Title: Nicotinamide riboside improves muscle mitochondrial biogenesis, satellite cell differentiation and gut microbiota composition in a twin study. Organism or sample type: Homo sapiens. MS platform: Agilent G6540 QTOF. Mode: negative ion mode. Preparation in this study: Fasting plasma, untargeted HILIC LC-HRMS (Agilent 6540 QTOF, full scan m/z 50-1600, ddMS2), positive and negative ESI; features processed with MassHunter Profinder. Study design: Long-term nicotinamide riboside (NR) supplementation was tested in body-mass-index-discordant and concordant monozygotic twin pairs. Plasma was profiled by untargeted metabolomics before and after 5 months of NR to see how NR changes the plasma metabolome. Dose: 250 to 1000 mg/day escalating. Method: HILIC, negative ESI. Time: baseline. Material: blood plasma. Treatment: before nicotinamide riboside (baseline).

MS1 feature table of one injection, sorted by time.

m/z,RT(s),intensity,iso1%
180.974,593,7.9e2,-
318.986,594,9.5e2,-
408.994,594,8.6e2,-
488.994,595,8.8e2,-
332.999,595,8.3e2,-
454.993,595,8.1e2,-
308.999,595,1.1e3,-
374.990,595,1.0e3,-
449.002,595,8.6e2,-
580.996,595,7.8e2,-
486.995,596,7.7e2,-
432.998,597,7.6e2,-
716.996,598,7.7e2,-
306.996,599,8.1e2,-
464.994,599,7.9e2,-
537.001,599,7.9e2,-
346.996,599,7.7e2,-
244.986,600,1.0e3,-
450.995,600,9.6e2,-
356.994,600,9.6e2,-
564.997,600,7.8e2,-
389.000,601,9.5e2,-
294.984,601,7.8e2,-
430.998,603,8.2e2,-
456.989,603,8.4e2,-
452.991,603,7.6e2,-
406.997,604,8.3e2,-
392.994,604,8.8e2,-
465.001,604,8.7e2,-
527.002,604,8.5e2,-
422.998,604,8.1e2,-
341.001,604,8.0e2,-
490.995,605,9.0e2,-
390.997,606,1.0e3,-
502.994,606,8.0e2,-
433.003,607,8.0e2,-
376.986,607,9.2e2,-
226.998,607,7.9e2,-
569.001,608,9.6e2,-
416.997,608,8.7e2,-
324.990,608,8.6e2,-
454.994,608,8.4e2,-
386.988,609,8.6e2,-
711.004,609,8.5e2,-
549.001,609,8.8e2,-
498.997,610,8.6e2,-
391.000,610,8.1e2,-
404.998,610,7.9e2,-
308.998,610,1.1e3,-
418.993,610,9.1e2,-
516.991,611,7.6e2,-
370.998,612,7.8e2,-
240.990,612,7.9e2,-
292.988,614,1.1e3,-
374.990,614,1.0e3,-
318.987,614,8.2e2,-
394.990,614,8.1e2,-
300.993,615,8.1e2,-
482.992,615,8.1e2,-
392.986,615,7.6e2,-
288.993,615,7.6e2,-
350.996,616,7.9e2,-
632.993,616,7.6e2,-
324.994,617,8.3e2,-
334.995,617,8.1e2,-
502.999,617,7.8e2,-
456.994,618,9.4e2,-
256.988,618,9.2e2,-
466.997,618,8.3e2,-
492.997,618,8.3e2,-
687.005,618,7.7e2,-
699.004,618,8.2e2,-
516.997,619,1.0e3,-
180.989,619,9.8e2,-
418.996,619,8.3e2,-
226.994,619,8.0e2,-
598.995,619,7.7e2,-
398.992,619,7.7e2,-
388.989,620,9.4e2,-
554.998,620,7.8e2,-
230.987,621,9.2e2,-
406.993,621,8.3e2,-
324.991,621,8.1e2,-
500.994,621,8.3e2,-
294.985,622,1.2e3,-
344.988,622,1.0e3,-
446.998,622,7.6e2,-
338.987,623,8.5e2,-
240.992,623,8.3e2,-
468.995,623,8.1e2,-
356.995,623,9.3e2,-
498.998,623,8.0e2,-
506.991,624,9.6e2,-
438.999,624,8.7e2,-
284.997,624,7.7e2,-
585.002,625,9.0e2,-
424.990,625,7.8e2,-
374.991,625,1.1e3,-
436.994,625,7.7e2,-
418.992,625,7.6e2,-
486.996,626,1.0e3,-
532.998,626,8.9e2,-
322.993,626,7.9e2,-
584.991,626,8.4e2,-
390.996,626,7.6e2,-
707.003,628,7.7e2,-
615.000,628,7.8e2,-
434.994,629,9.0e2,-
406.996,629,8.8e2,-
392.994,629,8.7e2,-
396.994,629,8.2e2,-
540.995,629,8.0e2,-
336.990,631,9.1e2,-
502.995,631,8.3e2,-
332.998,631,8.0e2,-
530.992,631,7.6e2,-
490.994,632,8.1e2,-
613.011,632,8.0e2,-
622.990,632,7.6e2,-
356.992,632,9.0e2,-
450.990,632,8.2e2,-
340.999,632,7.9e2,-
644.997,634,8.5e2,-
416.994,634,8.0e2,-
368.987,634,7.7e2,-
659.007,634,7.7e2,-
454.997,635,1.1e3,-
230.989,635,8.4e2,-
296.998,635,8.2e2,-
456.993,635,7.7e2,-
384.995,636,9.5e2,-
324.994,636,8.2e2,-
669.004,636,8.0e2,-
720.999,636,8.8e2,-
307.000,637,1.0e3,-
356.998,637,9.4e2,-
492.993,637,8.6e2,-
154.974,637,8.4e2,-
372.997,637,7.6e2,-
368.993,638,8.7e2,-
256.987,638,7.7e2,-
300.990,639,8.0e2,-
488.995,639,8.3e2,-
458.997,639,7.7e2,-
440.996,640,1.1e3,-
180.988,640,7.8e2,-
268.989,640,8.1e2,-
527.003,641,8.6e2,-
422.993,642,7.8e2,-
544.996,643,1.0e3,-
470.992,643,9.4e2,-
480.996,644,8.0e2,-
352.990,645,9.2e2,-
374.996,646,9.8e2,-
494.987,647,7.7e2,-
468.990,647,7.7e2,-
314.990,647,1.1e3,-
552.999,647,8.0e2,-
523.002,647,7.9e2,-
524.995,648,8.2e2,-
380.996,648,7.8e2,-
392.986,648,8.2e2,-
344.982,648,8.0e2,-
247.001,649,8.7e2,-
476.994,650,1.0e3,-
341.001,650,9.0e2,-
489.002,650,8.5e2,-
360.993,650,8.2e2,-
496.992,650,8.4e2,-
384.994,650,8.0e2,-
682.998,650,7.9e2,-
508.985,650,7.8e2,-
478.997,651,8.6e2,-
466.999,651,7.7e2,-
368.986,651,1.1e3,-
322.994,651,9.4e2,-
452.992,651,8.9e2,-
236.979,652,9.0e2,-
601.003,652,8.6e2,-
226.995,653,1.0e3,-
504.993,653,9.7e2,-
584.998,653,8.9e2,-
436.991,653,8.0e2,-
250.994,653,7.8e2,-
583.006,653,7.6e2,-
426.990,653,9.3e2,-
714.997,653,8.7e2,-
512.992,653,7.6e2,-
707.005,653,7.6e2,-
388.998,654,1.0e3,-
346.996,654,9.4e2,-
685.002,654,9.3e2,-
436.998,654,8.7e2,-
762.999,654,8.3e2,-
695.009,654,7.9e2,-
396.995,654,1.1e3,-
597.001,654,9.0e2,-
661.004,654,8.8e2,-
886.999,654,8.7e2,-
344.989,654,8.6e2,-
402.995,655,1.0e3,-
586.991,655,9.7e2,-
370.997,655,8.8e2,-
532.998,656,1.2e3,-
432.997,656,1.0e3,-
420.999,656,1.0e3,-
546.998,656,9.7e2,-
378.992,656,9.4e2,-
687.006,656,8.7e2,-
786.994,656,8.7e2,-
382.993,656,8.4e2,-
602.995,656,8.1e2,-
880.999,656,8.0e2,-
238.995,656,7.7e2,-
667.001,656,1.1e3,-
478.997,656,9.7e2,-
620.992,656,9.6e2,-
516.995,656,8.9e2,-
384.997,656,7.7e2,-
611.008,656,7.6e2,-
482.995,657,1.2e3,-
634.990,657,9.1e2,-
709.002,657,8.6e2,-
716.998,657,8.6e2,-
552.997,657,8.4e2,-
825.008,657,8.2e2,-
481.000,658,1.1e3,-
364.993,658,1.1e3,-
386.993,658,1.0e3,-
292.989,658,9.8e2,-
615.001,658,9.3e2,-
380.997,658,9.2e2,-
226.992,658,8.8e2,-
592.998,658,8.6e2,-
879.000,658,8.4e2,-
791.002,658,8.3e2,-
666.994,658,8.1e2,-
291.005,658,1.1e3,-
711.003,658,9.6e2,-
428.994,658,9.0e2,-
766.992,658,8.0e2,-
689.002,658,7.8e2,-
412.992,659,1.1e3,-
307.001,659,8.7e2,-
544.998,659,8.6e2,-
737.002,659,8.5e2,-
379.000,659,8.2e2,-
549.000,659,1.2e3,-
629.000,659,1.1e3,-
769.005,659,1.0e3,-
266.991,659,1.0e3,-
637.004,659,9.0e2,-
584.996,659,8.9e2,-
833.007,659,8.7e2,-
751.002,659,8.7e2,-
935.009,659,8.5e2,-
318.988,660,1.1e3,-
571.003,660,1.1e3,-
368.992,660,1.0e3,-
575.005,660,1.0e3,-
600.997,660,9.2e2,-
334.992,660,8.3e2,-
246.983,661,1.0e3,-
715.009,661,9.3e2,-
404.995,661,9.0e2,-
496.993,661,8.8e2,-
486.993,661,8.8e2,-
226.996,661,8.6e2,-
903.007,661,8.1e2,-
396.992,661,1.1e3,-
610.997,661,9.8e2,-
579.001,661,9.5e2,-
302.987,661,8.1e2,-
513.000,662,1.1e3,-
372.992,662,1.0e3,-
484.994,662,9.9e2,-
424.993,662,9.9e2,-
430.994,662,9.6e2,-
843.005,662,9.3e2,-
298.995,662,8.4e2,-
673.004,662,8.1e2,-
608.998,662,7.9e2,-
530.995,662,1.1e3,-
259.000,662,1.1e3,-
585.004,662,9.2e2,-
514.993,662,9.0e2,-
657.000,662,9.0e2,-
676.992,662,8.1e2,-
278.990,662,7.8e2,-
339.001,662,7.6e2,-
418.990,663,9.2e2,-
250.993,663,8.8e2,-
330.998,663,8.5e2,-
807.004,663,8.2e2,-
448.999,664,1.1e3,-
240.993,664,1.0e3,-
651.000,664,1.0e3,-
426.993,664,1.0e3,-
625.000,664,8.5e2,-
794.999,664,7.8e2,-
510.999,664,1.1e3,-
352.994,664,1.1e3,-
230.988,664,1.1e3,-
577.002,664,1.0e3,-
919.007,664,9.4e2,-
797.008,664,9.4e2,-
735.000,664,8.3e2,-
535.003,664,8.1e2,-
749.003,664,8.1e2,-
618.994,664,8.0e2,-
592.993,664,8.0e2,-
436.996,665,1.0e3,-
531.004,665,1.0e3,-
745.000,665,9.4e2,-
288.994,665,8.9e2,-
699.006,665,8.9e2,-
845.002,665,8.5e2,-
921.001,665,8.4e2,-
925.016,665,8.1e2,-
524.997,665,1.1e3,-
460.996,665,1.1e3,-
518.997,665,1.0e3,-
674.994,665,1.0e3,-
514.999,665,9.4e2,-
827.001,665,9.1e2,-
901.004,665,9.0e2,-
809.007,665,9.0e2,-
371.000,665,9.0e2,-
799.002,665,8.3e2,-
649.001,666,1.2e3,-
645.001,666,1.1e3,-
589.001,666,1.1e3,-
366.999,666,1.1e3,-
405.000,666,1.1e3,-
274.993,666,1.0e3,-
621.000,666,9.9e2,-
667.003,666,8.9e2,-
362.994,666,8.7e2,-
703.001,666,8.6e2,-
709.009,666,8.5e2,-
873.003,666,7.8e2,-
386.994,667,1.1e3,-
507.000,667,1.1e3,-
497.001,667,9.9e2,-
629.007,667,8.4e2,-
993.004,667,8.4e2,-
733.000,667,8.1e2,-
867.003,667,7.8e2,-
338.996,667,1.1e3,-
262.994,667,1.1e3,-
715.007,667,1.0e3,-
258.997,667,9.8e2,-
729.000,667,9.7e2,-
388.991,667,9.5e2,-
433.000,667,9.5e2,-
837.005,667,9.2e2,-
168.990,667,8.0e2,-
917.002,667,7.6e2,-
228.991,668,1.1e3,-
506.994,668,1.1e3,-
316.989,668,9.6e2,-
242.988,668,8.9e2,-
686.998,668,8.5e2,-
857.012,668,7.7e2,-
546.998,669,1.1e3,-
664.999,669,1.1e3,42
360.994,669,1.0e3,-
829.006,669,1.0e3,-
236.981,669,9.7e2,-
280.985,669,8.2e2,-
330.986,669,8.1e2,-
937.011,669,8.0e2,-
897.010,669,7.9e2,-
913.010,669,7.6e2,-
635.000,669,1.2e3,-
670.999,669,1.1e3,-
604.999,669,1.0e3,-
787.005,669,9.7e2,-
442.991,669,9.5e2,-
744.996,669,9.5e2,-
1033.995,669,9.0e2,-
885.005,669,8.2e2,-
849.010,669,7.6e2,-
476.991,670,1.2e3,-
638.998,670,1.1e3,-
445.000,670,9.5e2,-
515.004,670,9.4e2,-
793.006,670,9.2e2,-
691.005,670,9.0e2,-
815.003,670,8.0e2,-
811.008,670,8.0e2,-
853.005,670,7.7e2,-
727.003,670,1.1e3,-
551.003,670,1.1e3,-
825.001,670,1.1e3,-
402.991,670,1.0e3,-
879.010,670,8.9e2,-
923.008,670,7.6e2,-
461.005,671,1.2e3,-
378.997,671,1.1e3,-
